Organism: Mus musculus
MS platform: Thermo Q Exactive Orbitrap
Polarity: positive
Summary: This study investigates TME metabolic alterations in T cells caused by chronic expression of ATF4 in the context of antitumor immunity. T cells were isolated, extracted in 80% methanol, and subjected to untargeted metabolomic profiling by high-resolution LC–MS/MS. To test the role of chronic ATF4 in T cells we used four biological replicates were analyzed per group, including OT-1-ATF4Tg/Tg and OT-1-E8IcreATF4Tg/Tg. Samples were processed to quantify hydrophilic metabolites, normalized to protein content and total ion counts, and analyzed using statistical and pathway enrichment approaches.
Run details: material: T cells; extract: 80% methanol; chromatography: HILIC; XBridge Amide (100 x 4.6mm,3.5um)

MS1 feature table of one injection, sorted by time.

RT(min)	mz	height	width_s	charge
4.21	827.5730	9.5e4	20	-
4.21	125.0902	5.9e4	32	-
4.24	128.0707	7.5e5	85	-
4.24	118.0819	1.9e5	35	-
4.24	118.0818	1.6e5	18	-
4.24	704.5509	7.6e4	35	-
4.24	840.6415	7.1e4	18	-
4.24	161.1072	6.9e4	75	-
4.24	137.0649	5.7e4	62	-
4.27	132.0968	8.0e5	28	-
4.27	844.6764	1.4e5	35	-
4.27	206.1386	1.4e5	47	-
4.27	648.6277	1.4e5	22	1
4.27	870.6918	1.3e5	36	-
4.27	139.9146	1.1e5	25	-
4.27	119.0832	1.1e5	42	-
4.27	872.7072	1.0e5	60	-
4.27	815.6945	9.3e4	27	-
4.27	787.6630	8.8e4	28	-
4.27	622.6484	7.4e4	32	-
4.27	245.1858	7.2e4	33	-
4.27	113.0709	6.4e4	50	-
4.27	201.1596	4.4e4	30	-
4.27	756.5860	4.4e4	27	-
4.30	826.5705	1.8e5	30	-
4.30	784.5552	6.7e4	20	-
4.32	118.0827	1.7e5	20	-
4.32	152.1434	8.5e4	20	-
4.32	132.1216	7.3e4	8	-
4.32	152.1068	4.4e4	44	-
4.35	845.6799	8.1e4	20	-
4.35	126.0742	4.2e4	10	-
4.35	198.1488	4.2e4	25	-
4.38	217.1046	1.7e5	41	-
4.38	150.0758	6.2e4	44	-
4.38	142.1224	4.3e4	45	-
4.41	524.5762	2.9e5	63	1
4.41	151.0963	1.7e5	52	-
4.41	494.5652	7.1e4	49	-
4.41	435.3154	5.8e4	10	-
4.41	129.1387	3.5e4	20	-
4.43	168.1229	1.5e5	48	-
4.43	218.1497	4.4e4	124	-
4.46	414.2146	7.6e5	8	1
4.46	398.2407	1.8e5	12	-
4.46	189.0523	1.7e5	47	-
4.46	445.2329	9.6e4	20	-
4.46	173.0783	8.1e4	43	-
4.46	492.3236	6.7e4	13	-
4.46	200.9539	6.0e4	50	-
4.46	99.0553	6.0e4	144	-
4.46	114.0914	5.2e4	28	-
4.46	252.1310	3.3e4	17	-
4.49	182.9818	2.5e5	54	-
4.49	192.1594	1.8e5	83	-
4.49	167.0077	5.7e4	47	-
4.49	210.1234	3.5e4	20	-
4.52	198.2088	1.9e5	8	-
4.52	83.0574	5.7e4	13	-
4.52	208.0343	4.3e4	44	-
4.52	130.1058	4.3e4	70	-
4.52	147.0845	3.9e4	52	-
4.52	211.1076	3.1e4	13	-
4.55	76.0757	3.9e4	42	-
4.57	198.9557	3.7e5	54	-
4.57	184.1080	6.7e4	74	-
4.57	200.1392	4.4e4	101	-
4.57	110.0601	4.0e4	18	-
4.60	342.1807	3.3e4	25	-
4.60	254.1605	3.3e4	70	-
4.63	105.0423	7.3e5	8	-
4.63	82.0418	4.3e4	136	-
4.63	180.1018	3.0e4	13	-
4.66	120.0555	9.7e4	164	-
4.66	132.0893	7.4e4	22	-
4.66	132.0801	7.4e4	84	-
4.66	132.1241	7.0e4	28	-
4.66	166.0802	6.4e4	19	-
4.66	126.0660	6.3e4	151	-
4.66	132.0768	4.0e4	12	-
4.66	189.1021	3.0e4	10	-
4.69	280.9585	7.4e4	54	-
4.69	180.1593	3.9e4	59	-
4.69	195.1493	3.9e4	18	-
4.69	99.0916	3.3e4	13	-
4.69	228.1706	2.9e4	20	-
4.71	132.1149	6.9e4	27	-
4.71	123.0791	5.8e4	104	-
4.71	132.1425	5.5e4	20	-
4.71	81.0472	3.8e4	10	-
4.71	140.0817	3.5e4	23	-
4.74	79.0212	6.7e4	35	-
4.74	166.9505	6.1e4	111	-
4.74	170.1287	5.5e4	106	-
4.74	233.1282	3.8e4	94	-
4.74	186.1236	3.7e4	116	-
4.74	246.0988	3.5e4	15	-
4.77	228.1341	7.9e4	77	-
4.77	176.1029	5.7e4	85	-
4.77	198.1600	4.2e4	42	-
